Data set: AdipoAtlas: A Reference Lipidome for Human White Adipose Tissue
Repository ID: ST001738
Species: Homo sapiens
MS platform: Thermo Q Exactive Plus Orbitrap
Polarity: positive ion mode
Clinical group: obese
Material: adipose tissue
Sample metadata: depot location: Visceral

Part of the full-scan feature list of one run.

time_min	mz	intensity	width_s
0.99	349.183	2.9e6	5
0.99	155.054	2.7e6	8
0.99	235.238	2.7e6	6
0.99	483.635	2.6e6	8
0.99	162.112	2.5e6	9
0.99	361.169	2.3e6	7
0.99	692.406	2.1e6	7
0.99	694.422	2.0e6	7
0.99	465.286	2.0e6	7
0.99	335.223	1.9e6	9
0.99	106.087	1.8e6	10
0.99	393.210	1.8e6	5
0.99	253.128	1.7e6	11
0.99	652.411	1.7e6	8
0.99	327.201	1.7e6	8
0.99	384.223	1.6e6	9
0.99	565.283	1.4e6	5
0.99	363.162	1.3e6	6
0.99	716.435	1.3e6	7
0.99	599.390	1.3e6	8
0.99	607.373	1.2e6	7
0.99	433.204	1.2e6	5
0.99	326.709	1.2e6	8
0.99	609.309	1.2e6	5
0.99	405.196	1.2e6	6
0.99	547.320	1.2e6	9
0.99	345.152	1.1e6	6
0.99	674.886	1.1e6	5
0.99	525.288	9.7e5	5
0.99	340.197	9.4e5	9
0.99	487.299	9.0e5	10
0.99	389.178	8.8e5	6
0.99	591.346	8.8e5	8
0.99	509.312	8.8e5	6
0.99	653.335	8.2e5	4
0.99	780.458	8.2e5	7
0.99	181.010	7.8e5	7
0.99	359.713	7.8e5	4
0.99	150.104	7.7e5	8
0.99	100.113	7.7e5	5
0.99	569.315	7.3e5	5
0.99	696.438	7.2e5	7
0.99	525.809	6.9e5	8
0.99	167.091	6.6e5	10
0.99	154.059	6.6e5	10
0.99	116.144	6.5e5	7
0.99	415.241	6.4e5	9
0.99	337.700	5.9e5	5
0.99	352.232	5.8e5	12
1.00	256.175	5.1e6	9
1.00	283.175	4.9e6	9
1.00	314.181	3.5e6	9
1.00	428.249	2.8e6	8
1.00	228.121	1.8e6	10
1.00	268.106	1.2e6	8
1.00	209.102	1.2e6	11
1.00	490.286	1.1e6	9
1.00	152.100	1.0e6	11
1.00	139.050	1.0e6	9
1.00	138.091	9.1e5	9
1.00	348.722	8.7e5	7
1.00	323.181	8.3e5	9
1.00	324.694	8.2e5	8
1.00	121.040	6.3e5	10
1.00	738.449	6.1e5	8
1.00	312.041	6.1e5	7
1.00	244.198	5.9e5	9
1.00	323.170	5.7e5	9
1.01	168.123	2.8e6	10
1.01	379.249	2.4e6	8
1.01	245.100	2.2e6	7
1.01	133.086	2.0e6	12
1.01	297.154	1.2e6	8
1.01	210.050	1.0e6	8
1.01	401.764	9.4e5	7
1.01	171.063	9.2e5	10
1.01	215.089	8.4e5	5
1.01	460.254	8.2e5	7
1.01	183.101	7.8e5	2
1.01	445.288	7.6e5	8
1.01	144.102	7.2e5	13
1.01	212.089	7.1e5	7
1.01	288.922	5.9e5	11
1.01	358.201	3.9e6	8
1.01	243.183	3.5e6	9
1.01	280.092	3.0e6	8
1.01	272.186	2.6e6	8
1.01	201.073	2.0e6	8
1.01	453.344	1.5e6	12
1.01	289.126	1.5e6	6
1.01	380.169	1.2e6	10
1.01	270.978	1.2e6	6
1.01	736.432	1.1e6	8
1.01	485.359	1.1e6	7
1.01	529.400	1.1e6	8
1.01	423.275	1.1e6	8
1.01	460.276	9.2e5	9
1.01	231.120	8.5e5	6
1.01	333.152	8.2e5	6
1.01	200.089	8.1e5	7
1.01	177.112	7.6e5	10
1.02	348.210	3.3e6	10
1.02	328.197	2.3e6	9
1.02	270.155	1.5e6	10
1.02	416.249	1.5e6	8
1.02	254.090	1.3e6	10
1.02	120.081	1.1e6	12
1.02	300.700	9.2e5	9
1.02	170.190	8.5e5	8
1.02	122.097	8.4e5	8
1.02	212.118	8.1e5	8
1.02	224.128	8.1e5	15
1.02	578.339	8.0e5	8
1.02	249.157	7.7e5	8
1.02	335.724	7.6e5	8
1.02	257.100	7.6e5	9
1.02	263.087	7.3e5	6
1.02	252.157	7.0e5	12
1.02	360.238	6.8e5	7
1.02	504.302	6.1e5	7
1.03	265.204	3.8e6	8
1.03	372.223	1.9e6	8
1.03	161.019	6.1e5	7
1.04	149.129	3.4e6	8
1.04	258.110	2.9e6	10
1.04	135.003	1.8e6	8
1.04	124.097	6.1e5	11
1.05	267.144	1.0e6	9
1.05	107.071	9.0e5	11
1.06	223.118	4.2e6	10
1.06	196.126	2.7e6	10
1.06	116.071	1.8e6	13
1.06	284.176	8.8e5	10
1.06	181.963	8.3e5	7
1.06	185.129	6.4e5	11
1.07	166.086	2.6e6	13
1.07	240.144	1.8e6	10
1.07	179.965	1.8e6	7
1.07	212.149	1.5e6	9
1.07	358.187	1.3e6	13
1.07	349.214	7.5e5	9
1.07	178.107	7.2e5	10
1.07	214.095	6.1e5	8
1.08	235.181	5.7e6	10
1.08	179.091	2.6e6	9
1.08	284.170	2.6e6	9
1.08	196.118	1.1e6	9
1.08	130.086	9.6e5	12
1.08	197.079	9.2e5	10
1.08	130.056	8.9e5	10
1.08	158.081	6.6e5	10
1.08	110.060	5.8e5	8
1.08	227.175	4.8e6	12
1.08	246.124	2.3e6	11
1.08	215.125	2.3e6	10
1.08	241.105	2.1e6	11
1.08	240.149	2.0e6	9
1.08	209.138	1.9e6	10
1.08	172.097	1.7e6	11
1.08	296.170	1.7e6	10
1.08	232.108	1.4e6	11
1.08	117.055	1.4e6	10
1.08	357.215	1.2e6	5
1.08	152.071	9.6e5	14
1.08	147.065	9.0e5	12
1.09	430.244	3.1e6	6
1.09	157.084	2.8e6	11
1.09	240.111	2.7e6	6
1.09	238.099	2.6e6	9
1.09	340.260	1.6e6	12
1.09	226.095	7.3e5	6
1.09	129.055	5.9e5	13
1.10	217.121	3.6e6	8
1.10	133.134	3.2e6	10
1.10	253.105	1.6e6	10
1.10	186.113	1.2e6	11
1.10	211.094	1.2e6	11
1.10	229.143	1.0e6	4
1.10	216.113	1.0e6	8
1.10	216.067	8.9e5	7
1.10	230.139	6.2e5	11
1.10	272.201	6.0e5	9
1.11	195.088	2.4e6	10
1.11	225.110	2.2e6	12
1.11	283.152	1.5e6	10
1.11	223.094	1.2e6	10
1.11	255.120	1.1e6	9
1.11	157.086	1.1e6	12
1.11	267.120	1.0e6	13
1.11	112.087	8.7e5	9
1.11	302.979	6.7e5	5
1.11	228.179	6.1e5	12
1.12	211.133	1.6e6	4
1.12	312.202	9.9e5	8
1.12	132.048	9.9e5	9
1.12	246.170	9.0e5	12
1.12	237.110	8.2e5	8
1.12	199.096	6.0e5	6
1.12	250.119	5.7e5	9
1.13	204.113	4.9e6	8
